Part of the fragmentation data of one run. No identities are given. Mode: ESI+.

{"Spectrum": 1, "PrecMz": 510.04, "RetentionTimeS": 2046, "moz": [109.101, 115.076, 117.091, 133.086, 171.138, 184.073, 241.216, 255.232, 256.235], "intensity": [2, 3, 5, 3, 2, 33, 2, 100, 18]}

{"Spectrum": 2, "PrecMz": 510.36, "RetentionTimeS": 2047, "moz": [115.076, 117.091, 133.086, 171.138, 184.073, 185.077, 227.200, 241.216, 255.232, 256.235], "intensity": [3, 5, 3, 2, 32, 2, 2, 2, 100, 19]}

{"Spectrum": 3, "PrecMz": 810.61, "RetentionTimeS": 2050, "moz": [175.133, 211.206, 225.221, 233.174, 239.237, 299.062, 299.258, 307.263, 313.273, 509.456, 523.472, 524.475, 535.473, 536.477, 537.487, 538.491, 549.487, 550.490, 551.503, 552.507, 563.503, 565.518], "intensity": [25, 10, 12, 14, 22, 12, 16, 11, 21, 15, 30, 12, 25, 16, 100, 43, 21, 14, 42, 18, 14, 17]}

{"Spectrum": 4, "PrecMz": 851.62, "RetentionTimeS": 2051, "moz": [219.211, 227.200, 233.175, 239.237, 265.252, 299.062, 307.263, 313.274, 339.288, 537.487, 549.488, 550.491, 551.503, 552.507, 563.505, 565.520, 575.505, 576.505, 577.519, 578.522, 579.533, 580.537], "intensity": [15, 17, 21, 36, 22, 38, 22, 41, 15, 12, 32, 30, 87, 42, 18, 23, 15, 12, 100, 62, 66, 16]}

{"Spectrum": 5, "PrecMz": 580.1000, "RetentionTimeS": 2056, "moz": [121.101, 133.086, 135.117, 149.132, 157.122, 171.138, 175.133, 219.211, 233.175, 255.232, 256.235], "intensity": [2, 4, 3, 2, 5, 11, 9, 3, 4, 100, 13]}

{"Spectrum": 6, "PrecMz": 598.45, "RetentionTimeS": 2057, "moz": [87.045, 89.060, 117.091, 133.086, 171.138, 255.232, 256.235], "intensity": [3, 10, 4, 5, 12, 100, 18]}

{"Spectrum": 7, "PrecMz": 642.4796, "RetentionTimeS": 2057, "moz": [89.060, 95.086, 133.086, 255.232, 256.235], "intensity": [17, 2, 6, 100, 20]}

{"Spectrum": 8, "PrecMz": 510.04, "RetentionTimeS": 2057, "moz": [109.102, 115.076, 117.091, 133.086, 171.138, 184.073, 227.200, 241.216, 255.232, 256.235], "intensity": [2, 3, 5, 4, 2, 35, 2, 5, 100, 19]}

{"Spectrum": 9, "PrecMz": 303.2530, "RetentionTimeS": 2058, "moz": [55.055, 57.071, 67.055, 69.071, 71.086, 81.071, 83.086, 85.102, 95.086, 96.081, 97.102, 101.060, 109.102, 111.044, 111.117, 113.060, 123.117, 129.055, 129.091, 157.086, 158.089, 227.200], "intensity": [9, 69, 11, 44, 74, 23, 14, 34, 39, 20, 13, 21, 23, 77, 52, 40, 12, 26, 27, 100, 7, 8]}

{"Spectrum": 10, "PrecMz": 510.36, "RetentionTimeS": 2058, "moz": [115.076, 117.091, 133.086, 184.073, 185.077, 241.216, 255.232, 256.235], "intensity": [3, 4, 3, 30, 2, 5, 100, 19]}

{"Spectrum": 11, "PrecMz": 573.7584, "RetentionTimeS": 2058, "moz": [121.102, 123.117, 125.000, 133.086, 135.117, 137.107, 157.122, 158.126, 159.138, 173.118, 175.133, 176.136, 227.201, 233.175, 251.184, 283.263, 291.217, 307.262, 309.227, 309.278, 362.140, 367.268], "intensity": [4, 6, 3, 14, 4, 3, 56, 4, 6, 3, 100, 9, 7, 39, 4, 3, 3, 3, 6, 4, 3, 7]}

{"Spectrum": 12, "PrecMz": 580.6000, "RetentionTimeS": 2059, "moz": [121.101, 133.086, 135.117, 149.132, 157.122, 163.148, 171.138, 172.141, 175.133, 219.211, 233.175, 237.221, 255.232, 256.235], "intensity": [3, 5, 4, 4, 6, 2, 18, 2, 13, 4, 5, 3, 100, 16]}

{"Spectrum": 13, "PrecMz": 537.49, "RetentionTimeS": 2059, "moz": [115.076, 117.091, 133.086, 135.117, 149.132, 163.148, 167.055, 171.138, 175.133, 219.211, 223.064, 255.232, 256.235, 268.299, 285.009, 299.061, 300.062, 344.976, 355.069, 356.315, 357.319, 425.826], "intensity": [4, 5, 3, 4, 3, 2, 3, 3, 3, 4, 3, 100, 19, 6, 6, 14, 4, 2, 4, 10, 3, 3]}

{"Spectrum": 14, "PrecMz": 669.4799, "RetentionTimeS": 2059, "moz": [57.071, 59.050, 87.045, 89.060, 95.086, 133.086, 171.138, 199.169, 255.232, 256.235], "intensity": [3, 2, 3, 20, 3, 5, 3, 3, 100, 18]}

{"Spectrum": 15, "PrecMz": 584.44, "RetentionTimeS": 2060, "moz": [133.086, 157.122, 173.072, 175.133, 219.175, 227.200, 228.204, 231.113, 233.175, 255.232, 256.235, 257.238, 264.065, 283.262, 307.263, 313.273, 362.139], "intensity": [6, 3, 3, 7, 3, 100, 16, 2, 3, 26, 25, 3, 2, 2, 2, 3, 3]}

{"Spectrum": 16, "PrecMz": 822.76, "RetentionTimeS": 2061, "moz": [175.133, 219.211, 233.174, 237.221, 239.236, 265.251, 285.242, 299.258, 311.257, 313.273, 523.470, 524.477, 537.486, 547.470, 549.487, 550.491, 551.503, 552.506, 563.500, 565.516, 577.523, 578.523], "intensity": [66, 25, 23, 16, 30, 13, 14, 10, 13, 52, 33, 14, 21, 10, 96, 50, 100, 28, 20, 16, 18, 11]}

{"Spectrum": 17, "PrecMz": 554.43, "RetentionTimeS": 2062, "moz": [115.076, 117.091, 133.086, 157.122, 171.138, 175.133, 223.063, 225.042, 233.174, 255.232, 256.235, 285.009, 299.062, 355.069, 356.069, 358.196], "intensity": [9, 13, 3, 4, 3, 8, 6, 3, 3, 100, 19, 7, 6, 10, 3, 4]}

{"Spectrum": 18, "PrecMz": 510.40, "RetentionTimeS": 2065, "moz": [109.102, 115.076, 117.091, 125.000, 133.086, 184.073, 185.077, 227.201, 255.232, 256.235], "intensity": [3, 4, 6, 2, 4, 53, 3, 2, 100, 20]}

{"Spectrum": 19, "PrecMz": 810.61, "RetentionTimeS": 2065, "moz": [175.133, 211.206, 225.221, 239.237, 299.061, 299.257, 307.263, 313.273, 509.456, 523.472, 524.475, 535.472, 536.476, 537.487, 538.491, 539.495, 549.487, 550.491, 551.503, 552.506, 563.503, 565.518], "intensity": [17, 10, 10, 19, 14, 13, 11, 21, 18, 28, 11, 25, 14, 100, 43, 8, 20, 13, 43, 17, 12, 16]}

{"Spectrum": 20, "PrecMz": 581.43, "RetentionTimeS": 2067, "moz": [133.086, 135.117, 157.122, 171.138, 172.141, 175.133, 233.175, 255.232, 256.235], "intensity": [3, 2, 4, 24, 3, 9, 3, 100, 18]}

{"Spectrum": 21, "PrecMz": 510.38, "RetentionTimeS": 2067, "moz": [115.076, 117.091, 133.086, 184.073, 185.077, 255.232, 256.235], "intensity": [3, 4, 3, 36, 3, 100, 19]}

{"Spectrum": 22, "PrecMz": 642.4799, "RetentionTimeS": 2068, "moz": [89.060, 133.086, 255.232, 256.235], "intensity": [16, 6, 100, 19]}

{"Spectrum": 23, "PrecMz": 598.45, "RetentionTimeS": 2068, "moz": [87.045, 89.060, 115.075, 117.091, 133.086, 171.138, 172.141, 255.232, 256.235], "intensity": [3, 10, 2, 4, 5, 27, 4, 100, 18]}

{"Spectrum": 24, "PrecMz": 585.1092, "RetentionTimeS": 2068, "moz": [133.086, 157.122, 173.072, 174.072, 175.133, 202.093, 227.200, 228.204, 231.114, 233.174, 255.231, 256.235, 257.237, 264.065, 299.062, 304.098, 307.263, 313.273, 327.290, 362.138, 363.145, 447.292], "intensity": [7, 8, 6, 3, 17, 6, 100, 18, 6, 6, 15, 11, 7, 3, 3, 3, 3, 4, 4, 4, 3, 3]}

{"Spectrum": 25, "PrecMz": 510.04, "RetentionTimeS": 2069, "moz": [115.076, 117.091, 133.086, 171.138, 184.073, 185.077, 255.231, 256.235], "intensity": [2, 4, 3, 2, 38, 2, 100, 18]}

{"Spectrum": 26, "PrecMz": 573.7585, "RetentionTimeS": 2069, "moz": [121.102, 133.086, 135.117, 137.107, 149.133, 157.122, 158.126, 159.138, 173.117, 175.133, 176.136, 215.164, 231.159, 233.175, 234.178, 251.185, 291.216, 299.060, 309.226, 309.279, 367.268, 425.310], "intensity": [2, 10, 2, 7, 2, 50, 5, 10, 2, 100, 8, 4, 2, 36, 4, 5, 8, 2, 7, 2, 8, 2]}

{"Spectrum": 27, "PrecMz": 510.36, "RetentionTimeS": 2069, "moz": [115.076, 117.091, 133.086, 171.138, 184.073, 185.077, 227.201, 255.232, 256.235], "intensity": [2, 4, 3, 2, 41, 3, 2, 100, 19]}

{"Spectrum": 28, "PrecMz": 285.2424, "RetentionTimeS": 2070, "moz": [55.055, 57.071, 67.055, 69.071, 71.086, 81.070, 83.050, 83.086, 85.102, 89.060, 95.086, 96.081, 97.102, 101.060, 109.102, 111.044, 111.117, 113.060, 123.117, 129.055, 129.091, 157.086], "intensity": [11, 50, 12, 41, 49, 25, 11, 21, 18, 11, 32, 25, 14, 35, 22, 100, 27, 15, 13, 26, 43, 67]}

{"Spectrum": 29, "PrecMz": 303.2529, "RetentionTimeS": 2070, "moz": [57.071, 67.055, 69.071, 71.086, 81.070, 83.086, 85.102, 95.086, 96.081, 97.102, 101.060, 109.102, 111.044, 111.117, 113.060, 123.117, 129.055, 129.091, 157.086, 171.014, 227.200, 237.097], "intensity": [99, 20, 58, 100, 36, 21, 53, 67, 28, 18, 18, 35, 67, 56, 67, 17, 23, 24, 83, 47, 14, 29]}

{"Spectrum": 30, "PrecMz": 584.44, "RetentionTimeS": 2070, "moz": [133.086, 157.122, 173.072, 175.133, 202.093, 227.200, 228.204, 231.114, 233.175, 255.231, 256.235, 257.238, 264.065, 283.263, 304.096, 313.273, 362.140], "intensity": [6, 7, 4, 15, 3, 100, 16, 3, 7, 23, 27, 4, 3, 2, 2, 4, 4]}

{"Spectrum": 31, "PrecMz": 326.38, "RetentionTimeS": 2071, "moz": [89.060, 98.985, 119.086, 174.992, 291.067, 326.378], "intensity": [3, 100, 4, 12, 2, 15]}

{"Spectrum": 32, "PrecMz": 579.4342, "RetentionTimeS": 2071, "moz": [121.102, 133.086, 135.117, 149.133, 157.122, 171.138, 175.133, 176.136, 219.210, 233.175, 251.185, 255.232, 389.250, 447.291, 505.337], "intensity": [2, 4, 3, 2, 11, 15, 23, 2, 4, 10, 3, 100, 2, 2, 3]}

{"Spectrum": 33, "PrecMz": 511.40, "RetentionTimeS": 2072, "moz": [115.076, 117.091, 133.086, 184.073, 185.077, 227.200, 255.232, 256.235, 257.238], "intensity": [3, 5, 3, 39, 3, 2, 100, 19, 2]}

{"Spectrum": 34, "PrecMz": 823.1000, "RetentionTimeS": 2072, "moz": [175.133, 211.205, 219.211, 233.175, 237.222, 239.237, 285.241, 299.062, 299.257, 311.258, 313.273, 314.277, 523.472, 524.474, 537.487, 549.488, 550.491, 551.503, 552.508, 563.504, 565.518, 577.519], "intensity": [35, 12, 20, 12, 13, 29, 11, 13, 11, 11, 47, 12, 35, 14, 20, 84, 37, 100, 20, 18, 13, 20]}

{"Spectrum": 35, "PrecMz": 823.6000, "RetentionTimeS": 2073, "moz": [175.133, 211.206, 219.211, 233.174, 237.221, 239.237, 285.242, 299.061, 313.273, 314.277, 521.458, 523.471, 524.474, 537.488, 549.488, 550.490, 551.503, 552.507, 563.504, 565.519, 577.517, 579.529], "intensity": [25, 7, 13, 7, 12, 25, 8, 8, 32, 10, 7, 33, 11, 21, 61, 40, 100, 37, 10, 14, 15, 9]}

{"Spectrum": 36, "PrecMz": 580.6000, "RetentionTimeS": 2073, "moz": [133.086, 157.122, 171.138, 175.133, 233.175, 255.232, 256.235, 389.250], "intensity": [4, 8, 7, 16, 8, 100, 15, 2]}

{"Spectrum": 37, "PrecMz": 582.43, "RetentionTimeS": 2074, "moz": [133.086, 157.122, 175.133, 227.200, 233.175, 255.232, 256.235, 257.241], "intensity": [4, 3, 6, 40, 2, 100, 20, 2]}

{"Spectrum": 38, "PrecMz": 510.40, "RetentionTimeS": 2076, "moz": [115.076, 117.091, 133.086, 184.073, 185.077, 227.200, 255.232, 256.235], "intensity": [3, 4, 3, 35, 2, 2, 100, 20]}

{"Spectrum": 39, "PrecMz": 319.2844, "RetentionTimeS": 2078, "moz": [57.071, 67.055, 69.071, 71.086, 81.071, 83.086, 85.102, 89.060, 95.086, 97.102, 109.102, 111.117, 123.117, 137.133, 149.023, 208.883, 211.206, 226.894, 227.200, 236.878, 285.242, 286.246], "intensity": [97, 15, 32, 100, 41, 25, 65, 65, 71, 26, 41, 21, 23, 11, 12, 12, 20, 15, 36, 16, 43, 10]}

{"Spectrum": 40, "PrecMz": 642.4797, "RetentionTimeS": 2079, "moz": [87.045, 89.060, 95.086, 133.086, 255.232, 256.235], "intensity": [2, 18, 2, 6, 100, 18]}

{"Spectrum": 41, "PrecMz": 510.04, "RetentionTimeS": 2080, "moz": [115.076, 117.091, 133.086, 171.138, 184.073, 227.200, 255.232, 256.235], "intensity": [3, 4, 3, 2, 25, 2, 100, 18]}

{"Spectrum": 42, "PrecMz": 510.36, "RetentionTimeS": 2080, "moz": [115.076, 117.091, 133.086, 171.138, 184.073, 255.232, 256.235], "intensity": [3, 4, 3, 2, 26, 100, 20]}

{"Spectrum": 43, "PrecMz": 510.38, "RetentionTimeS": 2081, "moz": [115.076, 117.091, 133.086, 171.138, 184.073, 255.232, 256.235, 257.238], "intensity": [2, 4, 3, 2, 27, 100, 19, 2]}

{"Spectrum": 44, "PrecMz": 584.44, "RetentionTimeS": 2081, "moz": [133.086, 157.122, 173.072, 175.133, 176.136, 177.112, 202.093, 227.200, 228.204, 231.114, 233.175, 255.232, 256.235, 257.238, 264.065, 283.263, 291.217, 304.098, 305.103, 307.263, 313.273, 362.140], "intensity": [9, 11, 4, 25, 2, 2, 3, 100, 16, 4, 11, 68, 75, 10, 2, 3, 2, 3, 2, 3, 4, 4]}

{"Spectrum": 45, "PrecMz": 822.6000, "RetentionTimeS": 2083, "moz": [175.133, 211.205, 219.211, 237.221, 239.236, 285.242, 299.061, 307.263, 311.258, 313.273, 314.277, 521.455, 523.472, 524.475, 537.488, 549.487, 550.491, 551.503, 552.508, 563.503, 565.519, 577.519], "intensity": [30, 13, 23, 16, 27, 14, 22, 12, 16, 53, 11, 15, 41, 16, 20, 100, 44, 100, 19, 19, 15, 23]}

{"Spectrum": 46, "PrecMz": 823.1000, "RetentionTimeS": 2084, "moz": [175.133, 211.205, 219.211, 237.221, 239.237, 285.242, 311.259, 313.273, 314.277, 521.458, 523.472, 524.474, 535.472, 537.487, 549.487, 550.491, 551.503, 552.508, 563.502, 565.520, 577.518, 578.522], "intensity": [22, 10, 16, 13, 25, 10, 9, 46, 12, 11, 36, 14, 10, 19, 79, 42, 100, 23, 13, 12, 18, 10]}

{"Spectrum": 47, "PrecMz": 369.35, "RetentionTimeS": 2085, "moz": [81.071, 89.060, 91.058, 95.086, 104.071, 109.102, 111.044, 122.081, 123.117, 129.055, 133.086, 135.117, 147.117, 161.132, 167.055, 266.999, 268.978, 285.009, 299.061, 303.020, 355.069, 369.351], "intensity": [2, 7, 33, 4, 3, 3, 3, 2, 2, 5, 4, 3, 5, 4, 3, 3, 12, 100, 10, 3, 17, 3]}

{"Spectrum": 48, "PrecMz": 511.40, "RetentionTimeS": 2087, "moz": [115.076, 117.091, 133.086, 184.073, 185.077, 255.232, 256.235, 257.238], "intensity": [3, 4, 3, 29, 2, 100, 21, 2]}

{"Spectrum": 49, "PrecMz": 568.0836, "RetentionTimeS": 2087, "moz": [118.095, 133.086, 135.117, 149.132, 157.122, 159.138, 175.133, 176.136, 227.200, 228.204, 233.175, 255.232, 256.235, 407.813, 425.827], "intensity": [7, 11, 2, 2, 29, 2, 46, 3, 57, 7, 13, 100, 23, 2, 3]}

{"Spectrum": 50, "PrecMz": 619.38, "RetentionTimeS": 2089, "moz": [133.086, 134.073, 135.081, 135.117, 149.132, 157.122, 175.133, 211.112, 227.200, 233.174, 239.106, 240.110, 267.173, 279.178, 281.153, 283.263, 295.169, 296.174, 299.062, 307.263, 309.279, 619.384], "intensity": [8, 5, 15, 4, 3, 5, 8, 4, 3, 3, 100, 18, 3, 3, 13, 3, 18, 7, 5, 4, 4, 13]}

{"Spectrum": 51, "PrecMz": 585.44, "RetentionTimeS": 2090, "moz": [133.086, 157.122, 159.138, 173.072, 175.133, 176.136, 202.093, 203.093, 227.200, 228.204, 231.114, 233.174, 255.232, 256.235, 257.237, 283.263, 304.099, 307.263, 309.227, 362.140, 447.293, 505.332], "intensity": [10, 21, 4, 6, 40, 3, 3, 4, 100, 18, 4, 15, 19, 18, 14, 4, 3, 4, 3, 5, 5, 3]}

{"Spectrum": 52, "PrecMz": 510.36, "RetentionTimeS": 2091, "moz": [115.076, 117.091, 133.086, 184.073, 185.077, 255.232, 256.235], "intensity": [2, 4, 3, 36, 2, 100, 20]}

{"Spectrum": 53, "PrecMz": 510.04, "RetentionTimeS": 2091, "moz": [115.076, 117.091, 133.086, 171.138, 184.073, 185.077, 255.232, 256.235], "intensity": [2, 3, 3, 2, 36, 2, 100, 18]}

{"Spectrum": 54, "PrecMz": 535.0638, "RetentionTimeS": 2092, "moz": [115.076, 117.091, 121.101, 133.086, 135.117, 149.133, 157.122, 163.148, 171.138, 172.141, 175.133, 219.211, 237.221, 255.232, 268.300, 299.061, 344.977, 356.316], "intensity": [4, 6, 3, 3, 4, 3, 2, 3, 16, 2, 3, 5, 2, 100, 5, 10, 2, 8]}

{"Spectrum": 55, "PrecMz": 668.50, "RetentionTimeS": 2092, "moz": [147.117, 161.133, 171.138, 172.141, 199.169, 200.173, 225.043, 227.200, 255.232, 256.235, 285.009, 299.062, 300.062, 307.263, 309.278, 359.028, 360.029, 361.026, 369.351], "intensity": [2, 2, 87, 10, 100, 14, 2, 2, 28, 3, 3, 8, 2, 6, 4, 8, 4, 2, 4]}

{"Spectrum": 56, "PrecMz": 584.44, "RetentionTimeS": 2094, "moz": [125.000, 133.086, 135.117, 157.122, 173.072, 175.133, 219.174, 227.200, 228.204, 231.113, 233.175, 255.232, 256.235, 257.238, 264.065, 283.262, 299.062, 304.097, 307.262, 313.273, 362.138], "intensity": [2, 8, 2, 5, 4, 9, 2, 100, 18, 2, 4, 63, 64, 9, 2, 3, 2, 2, 3, 4, 4]}

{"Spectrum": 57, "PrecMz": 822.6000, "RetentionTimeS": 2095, "moz": [175.133, 219.211, 237.221, 239.237, 285.243, 299.061, 307.265, 311.259, 313.273, 314.276, 521.455, 523.471, 524.476, 535.472, 537.492, 549.487, 550.491, 551.503, 552.506, 563.503, 565.520, 577.519], "intensity": [39, 23, 18, 28, 15, 29, 13, 15, 54, 13, 16, 41, 17, 16, 18, 100, 44, 93, 28, 21, 14, 20]}

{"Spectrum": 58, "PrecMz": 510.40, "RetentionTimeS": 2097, "moz": [115.076, 117.091, 133.086, 171.138, 184.073, 185.077, 255.232, 256.235], "intensity": [2, 3, 3, 2, 36, 2, 100, 20]}

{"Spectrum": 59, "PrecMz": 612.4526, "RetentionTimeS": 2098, "moz": [133.086, 157.122, 173.072, 175.133, 227.200, 228.204, 233.175, 239.095, 255.232, 256.235, 269.247, 285.009, 286.010, 299.061, 300.061, 307.263, 313.273, 355.070, 356.071, 357.068, 362.140, 369.351], "intensity": [7, 5, 4, 10, 39, 6, 4, 3, 100, 19, 8, 9, 3, 8, 3, 3, 3, 7, 3, 3, 3, 3]}

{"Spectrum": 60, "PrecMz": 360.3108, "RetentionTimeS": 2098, "moz": [56.050, 57.034, 57.071, 62.061, 71.086, 81.070, 84.081, 86.061, 95.086, 102.092, 104.071, 122.081, 123.117, 129.018, 191.143, 202.107, 255.232, 283.263, 302.196, 340.320, 342.300, 343.303], "intensity": [21, 8, 14, 10, 8, 19, 9, 22, 11, 65, 100, 89, 37, 13, 10, 16, 12, 43, 12, 38, 64, 17]}

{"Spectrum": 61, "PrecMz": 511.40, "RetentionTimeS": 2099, "moz": [115.076, 117.091, 133.086, 184.073, 185.077, 255.232, 256.235], "intensity": [2, 4, 3, 35, 3, 100, 21]}

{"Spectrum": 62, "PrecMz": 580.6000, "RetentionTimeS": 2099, "moz": [121.101, 123.117, 133.086, 135.117, 139.112, 149.133, 153.127, 157.122, 163.148, 171.138, 175.133, 219.211, 233.174, 237.221, 255.232, 256.235, 257.247], "intensity": [4, 3, 6, 5, 3, 4, 2, 5, 3, 3, 10, 5, 5, 4, 100, 16, 2]}

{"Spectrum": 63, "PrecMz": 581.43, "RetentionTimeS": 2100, "moz": [121.102, 123.117, 125.000, 133.086, 135.117, 149.133, 157.122, 163.148, 171.138, 175.133, 191.180, 219.211, 233.174, 237.221, 255.232, 256.235, 257.244, 283.261, 299.062, 307.264, 309.279, 495.833], "intensity": [3, 3, 3, 7, 4, 4, 8, 2, 2, 15, 2, 3, 6, 2, 100, 20, 3, 3, 3, 2, 2, 2]}

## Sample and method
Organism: Theonella swinhoei
MS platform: Q Exactive
Study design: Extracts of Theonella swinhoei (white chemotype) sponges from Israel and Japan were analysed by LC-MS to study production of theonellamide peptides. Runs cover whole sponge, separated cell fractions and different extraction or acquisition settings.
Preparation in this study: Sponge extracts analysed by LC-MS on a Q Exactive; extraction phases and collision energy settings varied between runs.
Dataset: Theonella swinhoei (white chemotype)
